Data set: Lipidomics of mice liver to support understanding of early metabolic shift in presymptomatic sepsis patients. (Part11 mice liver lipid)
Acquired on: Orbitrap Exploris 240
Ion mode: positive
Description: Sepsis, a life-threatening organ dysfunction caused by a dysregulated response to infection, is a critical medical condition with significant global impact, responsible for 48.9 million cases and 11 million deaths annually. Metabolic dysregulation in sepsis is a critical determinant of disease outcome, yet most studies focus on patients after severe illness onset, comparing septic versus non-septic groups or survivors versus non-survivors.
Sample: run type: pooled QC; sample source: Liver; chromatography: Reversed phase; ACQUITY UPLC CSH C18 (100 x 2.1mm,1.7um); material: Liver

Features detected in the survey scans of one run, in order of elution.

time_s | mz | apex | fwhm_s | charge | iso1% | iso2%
338 | 759.204 | 4.1e5 | 6 | - | - | -
338 | 760.206 | 3.8e5 | 5 | - | - | -
339 | 917.150 | 1.7e6 | 6 | - | - | -
339 | 918.147 | 1.6e6 | 6 | - | - | -
339 | 640.232 | 1.0e6 | 7 | 1 | 47 | 40
339 | 672.164 | 7.3e5 | 16 | 1 | 68 | 56
339 | 933.126 | 2.3e6 | 7 | 1 | 83 | 81
339 | 919.149 | 1.5e6 | 7 | 1 | 58 | 26
340 | 954.243 | 3.8e6 | 6 | 1 | 82 | 75
340 | 877.160 | 1.8e6 | 6 | 1 | 84 | 68
340 | 774.563 | 8.7e5 | 7 | 1 | 37 | -
340 | 1000.267 | 7.8e5 | 7 | 1 | 69 | 67
340 | 938.212 | 5.4e5 | 9 | - | - | -
340 | 953.224 | 3.7e5 | 5 | - | - | -
340 | 698.499 | 7.6e5 | 5 | 1 | 46 | -
340 | 868.525 | 3.9e5 | 6 | 1 | 59 | -
340 | 914.523 | 3.9e5 | 7 | 1 | 54 | -
341 | 902.575 | 4.4e6 | 7 | 1 | 51 | 18
341 | 907.531 | 8.2e5 | 7 | 1 | 53 | -
341 | 754.563 | 6.6e5 | 6 | 1 | 51 | -
341 | 625.519 | 6.1e5 | 8 | 1 | 51 | -
341 | 923.498 | 3.8e5 | 6 | 1 | 61 | -
342 | 852.554 | 3.0e6 | 8 | 1 | 47 | -
342 | 784.515 | 2.3e6 | 7 | 1 | 50 | 15
342 | 885.549 | 1.0e6 | 6 | 1 | 48 | -
342 | 371.241 | 3.7e5 | 7 | - | - | -
342 | 792.210 | 1.5e6 | 5 | - | - | -
342 | 835.533 | 7.4e5 | 6 | 1 | 36 | -
342 | 575.503 | 4.6e5 | 6 | 1 | 49 | -
342 | 1001.196 | 3.8e5 | 5 | - | - | -
343 | 790.212 | 2.1e6 | 5 | - | - | -
343 | 805.265 | 1.8e6 | 6 | - | - | -
343 | 806.265 | 1.5e6 | 5 | - | - | -
343 | 687.122 | 9.4e5 | 5 | - | - | -
343 | 812.523 | 7.7e5 | 7 | 1 | 58 | -
344 | 878.248 | 1.4e6 | 6 | 1 | 82 | -
344 | 834.292 | 1.2e6 | 5 | 1 | 47 | -
344 | 203.086 | 9.1e5 | 10 | - | - | -
344 | 802.534 | 8.1e5 | 7 | 1 | 60 | -
344 | 881.249 | 6.3e5 | 5 | 1 | 57 | -
